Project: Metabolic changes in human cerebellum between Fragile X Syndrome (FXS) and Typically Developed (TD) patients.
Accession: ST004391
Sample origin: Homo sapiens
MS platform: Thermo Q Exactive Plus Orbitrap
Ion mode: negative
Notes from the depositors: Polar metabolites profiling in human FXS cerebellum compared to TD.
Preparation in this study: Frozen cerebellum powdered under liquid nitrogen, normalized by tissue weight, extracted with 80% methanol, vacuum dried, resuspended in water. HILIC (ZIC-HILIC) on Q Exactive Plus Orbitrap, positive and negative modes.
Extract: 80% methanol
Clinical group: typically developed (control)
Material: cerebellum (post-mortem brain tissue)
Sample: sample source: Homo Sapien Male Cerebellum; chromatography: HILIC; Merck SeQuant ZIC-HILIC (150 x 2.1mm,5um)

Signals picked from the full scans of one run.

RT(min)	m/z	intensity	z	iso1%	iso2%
6.82	170.996	1.1e5	-	-	-
6.82	297.987	8.9e4	-	-	-
6.82	276.983	7.2e4	1	19	-
6.82	308.110	6.8e4	-	-	-
6.82	214.056	6.3e4	-	-	-
6.82	243.044	6.2e4	-	-	-
6.82	360.058	5.7e4	-	-	-
6.82	192.911	5.4e4	-	-	-
6.82	355.035	5.4e4	-	-	-
6.82	219.991	5.3e4	-	-	-
6.82	267.096	4.8e4	-	-	-
6.82	301.034	4.4e4	-	-	-
6.82	91.029	4.2e4	-	-	-
6.82	101.933	4.1e4	-	-	-
6.82	594.211	3.4e4	-	-	-
6.82	116.923	3.4e4	-	-	-
6.82	119.034	3.0e4	-	-	-
6.82	470.153	3.0e4	-	-	-
6.82	479.051	3.2e4	-	-	-
6.82	234.007	3.2e4	-	-	-
6.82	361.141	2.9e4	-	-	-
6.84	146.965	2.6e5	-	-	-
6.84	195.905	1.4e5	-	-	-
6.84	204.087	1.1e5	-	-	-
6.84	253.997	1.1e5	1	12	-
6.84	332.135	1.0e5	1	22	-
6.84	163.039	7.3e4	-	-	-
6.84	598.135	5.1e4	1	47	49
6.84	273.077	4.4e4	-	-	-
6.84	379.024	4.2e4	-	-	-
6.84	316.151	3.9e4	-	-	-
6.84	265.074	3.3e4	-	-	-
6.84	119.049	3.0e4	-	-	-
6.85	586.179	3.5e4	1	37	-
6.85	401.157	3.5e4	1	16	-
6.87	133.991	2.6e5	-	-	-
6.87	391.155	2.0e5	1	19	-
6.87	399.097	1.9e5	1	20	11
6.87	297.977	6.2e4	1	8	-
6.87	328.017	5.9e4	1	12	-
6.87	405.105	5.7e4	1	26	-
6.87	251.986	5.0e4	-	-	-
6.87	237.002	4.7e4	-	-	-
6.87	177.040	4.2e4	-	-	-
6.87	378.128	3.6e4	-	-	-
6.87	218.991	3.5e4	-	-	-
6.87	248.992	3.2e4	-	-	-
6.87	364.970	3.1e4	-	-	-
6.87	181.063	3.1e4	-	-	-
6.87	417.061	6.6e4	1	19	41
6.87	311.116	4.8e4	-	-	-
6.87	255.992	4.7e4	-	-	-
6.87	421.079	4.3e4	1	22	-
6.89	118.926	1.3e5	-	-	-
6.89	75.007	1.1e5	-	-	-
6.89	404.105	4.9e4	-	-	-
6.89	299.982	3.5e4	-	-	-
6.89	272.884	3.1e4	-	-	-
6.89	291.122	3.0e4	-	-	-
6.89	189.077	3.0e4	-	-	-
6.90	222.044	7.2e4	-	-	-
6.90	275.998	3.0e4	-	-	-
6.92	233.983	5.8e4	-	-	-
6.92	285.073	3.8e4	1	28	-
6.92	173.042	3.5e4	-	-	-
6.92	184.061	2.9e4	-	-	-
6.92	321.970	2.8e4	-	-	-
6.92	258.015	3.1e4	-	-	-
6.94	90.932	2.1e5	-	-	-
6.94	211.083	6.3e4	-	-	-
6.94	129.060	4.5e4	-	-	-
6.94	242.041	3.9e4	-	-	-
6.94	201.906	3.7e4	-	-	-
6.94	111.044	3.1e4	-	-	-
6.94	245.043	2.9e4	-	-	-
6.94	237.088	4.6e4	-	-	-
6.94	260.050	4.3e4	-	-	-
6.96	228.099	1.0e5	-	-	-
6.96	135.044	6.1e4	-	-	-
6.99	130.086	1.8e5	-	-	-
6.99	283.069	1.8e5	1	9	-
6.99	281.112	3.8e4	-	-	-
7.01	167.012	5.6e4	-	-	-
7.01	144.974	3.4e4	-	-	-
7.01	277.087	3.0e4	-	-	-
7.06	239.871	8.0e4	-	-	-
7.06	206.046	4.2e4	-	-	-
7.06	138.909	3.4e4	-	-	-
7.06	116.931	3.1e4	-	-	-
7.09	84.008	2.1e5	-	-	-
7.09	120.065	1.5e5	-	-	-
7.09	92.928	1.0e5	-	-	-
7.09	338.019	1.0e5	1	11	-
7.09	305.009	8.9e4	-	-	-
7.09	264.055	7.4e4	1	17	-
7.09	134.922	6.5e4	-	-	-
7.09	346.035	5.7e4	-	-	-
7.09	116.958	5.7e4	-	-	-
7.09	396.163	5.6e4	1	10	-
7.09	272.063	5.0e4	-	-	-
7.09	256.059	4.4e4	-	-	-
7.09	122.966	2.8e4	-	-	-
7.11	90.932	2.4e5	-	-	-
7.11	91.021	2.3e5	-	-	-
7.11	132.029	1.2e5	-	-	-
7.11	213.149	3.3e4	-	-	-
7.11	183.102	3.3e4	-	-	-
7.11	168.102	2.8e4	-	-	-
7.13	206.086	6.0e4	-	-	-
7.13	91.930	4.6e4	-	-	-
7.13	114.018	3.6e4	-	-	-
7.13	152.923	2.8e4	-	-	-
7.13	197.054	2.8e4	-	-	-
7.16	356.120	1.5e5	1	19	-
7.16	91.029	4.1e4	-	-	-
7.16	442.268	3.3e4	-	-	-
7.18	101.023	2.1e5	-	-	-
7.18	75.007	1.6e5	-	-	-
7.18	172.954	6.7e4	-	-	-
7.18	172.142	3.5e4	-	-	-
7.18	83.013	2.8e4	-	-	-
7.19	327.057	7.9e4	1	13	-
7.19	293.049	4.5e4	-	-	-
7.21	130.086	1.8e5	-	-	-
7.21	220.007	1.6e5	1	2	-
7.21	217.952	1.1e5	-	-	-
7.21	315.094	1.0e5	1	16	-
7.21	160.948	4.3e4	-	-	-
7.21	234.955	1.4e5	-	-	-
7.21	323.079	4.6e4	-	-	-
7.21	302.136	4.5e4	-	-	-
7.23	116.071	1.7e5	-	-	-
7.23	203.064	5.6e4	-	-	-
7.23	287.052	5.6e4	1	25	-
7.23	358.898	2.8e4	-	-	-
7.25	303.059	2.1e5	1	8	-
7.25	399.021	9.7e4	1	15	47
7.25	290.088	4.2e4	1	10	-
7.25	279.066	2.9e4	-	-	-
7.28	242.052	2.0e5	-	-	-
7.28	166.012	1.9e5	-	-	-
7.28	171.077	1.8e5	-	-	-
7.28	189.002	1.0e5	-	-	-
7.28	168.017	5.1e4	-	-	-
7.28	395.026	4.3e4	-	-	-
7.28	429.031	1.5e5	-	-	-
7.30	241.094	2.0e5	1	10	-
7.30	278.982	1.9e5	1	14	-
7.30	107.035	1.2e5	-	-	-
7.30	182.031	1.0e5	-	-	-
7.30	148.051	4.7e4	-	-	-
7.30	164.038	4.4e4	-	-	-
7.30	144.110	4.4e4	-	-	-
7.30	152.995	4.3e4	-	-	-
7.30	173.117	3.5e4	-	-	-
7.30	248.936	3.4e4	-	-	-
7.30	466.063	3.2e4	-	-	-
7.31	242.115	1.9e5	-	-	-
7.31	431.027	6.0e4	1	18	-
7.31	373.112	3.6e4	-	-	-
7.33	121.028	2.6e5	-	-	-
7.33	267.946	7.4e4	1	15	-
7.33	230.017	6.3e4	-	-	-
7.33	470.058	4.5e4	1	32	39
7.33	97.028	3.6e4	-	-	-
7.33	264.952	3.4e4	-	-	-
7.33	116.922	3.3e4	-	-	-
7.35	109.076	3.1e4	-	-	-
7.36	425.037	3.8e4	-	-	-
7.38	91.021	2.3e5	-	-	-
7.38	84.008	2.0e5	-	-	-
7.38	468.115	6.4e4	1	24	42
7.38	211.001	3.9e4	-	-	-
7.38	236.005	3.4e4	-	-	-
7.38	192.911	3.2e4	-	-	-
7.40	129.055	1.5e5	-	-	-
7.40	272.063	1.3e5	1	12	-
7.40	344.092	4.6e4	-	-	-
7.40	116.923	3.0e4	-	-	-
7.42	96.968	1.6e5	-	-	-
7.42	193.942	6.9e4	-	-	-
7.42	180.841	5.3e4	-	-	-
7.42	282.121	5.0e4	-	-	-
7.42	149.044	4.9e4	-	-	-
7.42	136.918	3.7e4	-	-	-
7.42	158.045	3.5e4	-	-	-
7.43	344.969	1.5e5	1	12	-
7.45	202.083	2.3e5	-	-	-
7.45	201.088	2.1e5	-	-	-
7.45	178.843	4.4e4	-	-	-
7.45	202.942	4.3e4	-	-	-
7.45	113.060	4.1e4	-	-	-
7.45	332.147	3.8e4	-	-	-
7.45	247.047	3.3e4	-	-	-
7.45	134.886	3.1e4	-	-	-
7.45	267.025	3.0e4	-	-	-
7.45	378.098	2.8e4	-	-	-
7.47	107.035	1.6e5	-	-	-
7.47	132.056	1.3e5	-	-	-
7.47	136.897	7.9e4	-	-	-
7.47	80.915	5.7e4	-	-	-
7.47	262.996	5.5e4	-	-	-
7.47	91.029	4.4e4	-	-	-
7.47	150.066	4.2e4	-	-	-
7.47	190.035	3.2e4	-	-	-
7.50	260.998	5.6e4	-	-	-
7.50	226.012	4.6e4	-	-	-
7.50	78.918	4.0e4	-	-	-
7.50	332.126	3.3e4	1	14	-
7.50	359.158	2.8e4	-	-	-
7.50	664.119	1.1e5	1	28	-
7.52	280.997	2.6e5	1	15	-
7.52	263.071	2.0e5	-	-	-
7.52	246.047	1.4e5	-	-	-
7.52	134.888	1.4e5	-	-	-
7.52	136.897	1.1e5	-	-	-
7.52	277.087	1.0e5	-	-	-
7.52	268.105	8.7e4	-	-	-
7.52	245.060	7.4e4	1	17	22
7.52	272.968	4.1e4	-	-	-
7.52	147.028	2.8e4	-	-	-
7.52	253.794	2.8e4	-	-	-
7.53	371.137	6.6e4	-	-	-
7.55	215.032	2.2e5	-	-	-
7.55	145.061	1.8e5	-	-	-
7.55	199.804	1.3e5	-	-	-
7.55	346.056	1.0e5	1	13	-
7.55	239.030	7.3e4	-	-	-
7.55	315.855	5.6e4	-	-	-
7.55	185.012	4.9e4	-	-	-
7.55	164.115	4.2e4	-	-	-
7.55	174.886	4.2e4	-	-	-
7.55	234.820	3.7e4	-	-	-
7.55	377.086	3.7e4	-	-	-
7.55	230.801	3.2e4	-	-	-
7.55	201.801	3.0e4	-	-	-
7.55	208.985	3.0e4	-	-	-
7.55	155.070	3.0e4	-	-	-
7.55	246.057	1.2e5	-	-	-
7.55	317.852	4.4e4	-	-	-
7.57	163.839	2.5e5	-	-	-
7.57	197.807	2.5e5	-	-	-
7.57	195.810	2.3e5	-	-	-
7.57	138.889	2.1e5	-	-	-
7.57	162.842	1.9e5	-	-	-
7.57	154.868	1.6e5	-	-	-
7.57	343.886	1.6e5	1	26	60
7.57	164.839	1.5e5	-	-	-
7.57	200.806	1.4e5	-	-	-
7.57	92.927	1.2e5	-	-	-
7.57	94.924	1.1e5	-	-	-
7.57	156.865	1.1e5	-	-	-
7.57	176.836	1.0e5	-	-	-
7.57	198.809	9.8e4	-	-	-
7.57	180.859	9.4e4	-	-	-
7.57	166.834	7.6e4	-	-	-
7.57	167.833	7.6e4	-	-	-
7.57	144.865	6.8e4	-	-	-
7.57	202.803	6.8e4	-	-	-
7.57	177.859	6.8e4	-	-	-
7.57	151.873	6.7e4	-	-	-
7.57	178.858	6.6e4	-	-	-
7.57	174.860	6.2e4	-	-	-
7.57	248.054	4.8e4	-	-	-
7.57	169.833	4.4e4	-	-	-
7.57	173.842	4.2e4	-	-	-
7.57	176.858	4.1e4	-	-	-
7.57	175.839	4.0e4	-	-	-
7.57	236.799	3.5e4	-	-	-
7.57	108.900	3.4e4	-	-	-
7.57	182.861	3.4e4	-	-	-
7.57	219.027	3.2e4	-	-	-
7.57	344.928	2.8e4	-	-	-
7.57	257.820	2.8e4	-	-	-
7.59	157.862	1.1e5	-	-	-
7.59	179.859	4.7e4	-	-	-
7.59	146.862	4.5e4	-	-	-
7.59	131.070	3.9e4	-	-	-
7.59	95.024	3.4e4	-	-	-
7.59	255.822	3.0e4	-	-	-
7.59	123.901	3.0e4	-	-	-
7.60	270.797	5.8e4	1	22	82
7.62	119.034	1.2e5	-	-	-
7.62	163.060	6.0e4	-	-	-
7.62	134.902	4.3e4	-	-	-
7.62	183.102	2.8e4	-	-	-
7.64	209.066	1.9e5	-	-	-
7.64	228.993	1.4e5	-	-	-
7.65	326.065	4.9e4	1	20	40
7.67	203.053	1.3e5	-	-	-
7.67	299.008	3.8e4	-	-	-
7.67	119.946	2.9e4	-	-	-
7.69	91.021	2.1e5	-	-	-
7.69	84.008	2.0e5	-	-	-
7.69	191.055	3.7e4	-	-	-
7.72	244.067	1.8e5	1	9	-
7.72	147.029	3.9e4	-	-	-
7.72	91.029	3.8e4	-	-	-
7.72	95.024	3.6e4	-	-	-
7.72	343.136	3.2e4	-	-	-
7.72	116.932	3.1e4	-	-	-
7.72	375.115	2.9e4	-	-	-
7.72	273.121	1.8e5	1	12	-
7.72	228.099	7.5e4	1	16	-
7.72	230.067	5.6e4	-	-	-
7.72	245.125	5.4e4	-	-	-
7.72	344.110	3.3e4	1	19	-
7.74	90.932	2.4e5	-	-	-
7.74	107.035	1.0e5	-	-	-
7.74	149.044	7.6e4	-	-	-
7.74	308.992	6.2e4	1	22	-
7.74	327.003	4.3e4	-	-	-
7.74	353.084	3.9e4	-	-	-
7.74	116.933	2.8e4	-	-	-
7.75	309.077	1.4e5	-	-	-
7.77	91.021	2.2e5	-	-	-
7.77	118.926	1.5e5	-	-	-
7.77	92.928	9.0e4	-	-	-
7.77	258.157	6.1e4	-	-	-
7.77	260.982	8.9e4	-	-	-
7.79	357.013	1.8e5	1	20	-
7.79	401.142	1.0e5	1	15	-
7.79	234.872	7.7e4	-	-	-
7.79	236.870	5.3e4	-	-	-
7.79	371.130	4.6e4	1	9	-
7.79	192.911	3.8e4	-	-	-
7.79	82.029	3.6e4	-	-	-
7.79	162.059	3.6e4	-	-	-
7.79	330.081	3.2e4	-	-	-
7.81	408.024	9.5e4	1	20	-
7.81	195.905	8.9e4	-	-	-
7.81	237.871	7.4e4	-	-	-
7.81	339.003	7.3e4	-	-	-
7.81	203.028	6.4e4	-	-	-
7.81	188.067	5.9e4	-	-	-
7.81	161.913	5.6e4	-	-	-
7.81	332.019	5.5e4	1	22	-
7.81	242.873	5.4e4	-	-	-
7.81	146.965	5.4e4	-	-	-
7.81	341.120	3.8e4	-	-	-
7.81	426.035	3.3e4	1	25	-
7.81	219.992	3.1e4	-	-	-
7.81	331.024	3.0e4	-	-	-
7.81	122.032	2.8e4	-	-	-
7.82	345.040	1.4e5	1	17	-
7.82	328.125	1.3e5	1	14	-
7.84	217.976	2.1e5	-	-	-
7.84	173.986	1.5e5	-	-	-
7.84	191.981	1.5e5	-	-	-
7.84	300.130	1.2e5	1	14	-
7.84	193.976	6.9e4	-	-	-
7.84	274.998	5.7e4	-	-	-
7.84	325.089	5.6e4	-	-	-
7.84	213.088	5.2e4	-	-	-
7.84	158.043	4.0e4	-	-	-
7.84	156.975	3.6e4	-	-	-
7.84	278.982	2.6e5	1	11	-
7.84	239.077	1.5e5	-	-	-
7.84	293.029	1.2e5	-	-	-
7.84	259.091	1.2e5	1	6	-
7.84	415.157	6.0e4	1	17	-
7.84	239.871	4.3e4	-	-	-
7.84	295.025	4.0e4	-	-	-
7.86	115.920	1.9e5	-	-	-
7.86	74.023	1.9e5	-	-	-
7.86	113.023	1.1e5	-	-	-
7.86	290.993	9.4e4	-	-	-
7.86	431.152	5.7e4	1	26	-
7.86	412.087	4.9e4	-	-	-
7.86	404.105	4.1e4	-	-	-
7.86	72.008	4.1e4	-	-	-
7.86	101.933	4.0e4	-	-	-
7.86	206.163	3.6e4	-	-	-
7.86	374.094	3.1e4	-	-	-
7.86	209.997	3.0e4	-	-	-
7.86	481.278	3.0e4	-	-	-
7.89	146.024	2.6e5	-	-	-
7.89	329.040	1.7e5	1	4	44
7.89	292.068	6.9e4	-	-	-
7.89	173.118	4.2e4	-	-	-
7.89	318.131	2.9e4	-	-	-
7.89	310.078	1.2e5	-	-	-
7.89	424.099	4.9e4	-	-	-
7.89	460.168	2.9e4	-	-	-
7.89	287.077	2.8e4	-	-	-
7.91	271.103	1.5e5	1	16	-
7.91	228.064	1.0e5	-	-	-
7.91	107.035	8.0e4	-	-	-
7.91	258.065	4.4e4	-	-	-
7.91	211.001	3.3e4	-	-	-
7.91	191.986	3.2e4	-	-	-
7.91	305.040	3.1e4	-	-	-
7.91	217.119	3.1e4	-	-	-
7.91	288.120	5.2e4	1	13	-
7.93	365.052	7.6e4	-	-	-
7.93	307.114	5.4e4	1	23	-
7.93	130.050	5.0e4	-	-	-
7.93	269.980	3.7e4	-	-	-
7.93	436.110	3.7e4	-	-	-
7.93	308.162	3.6e4	-	-	-
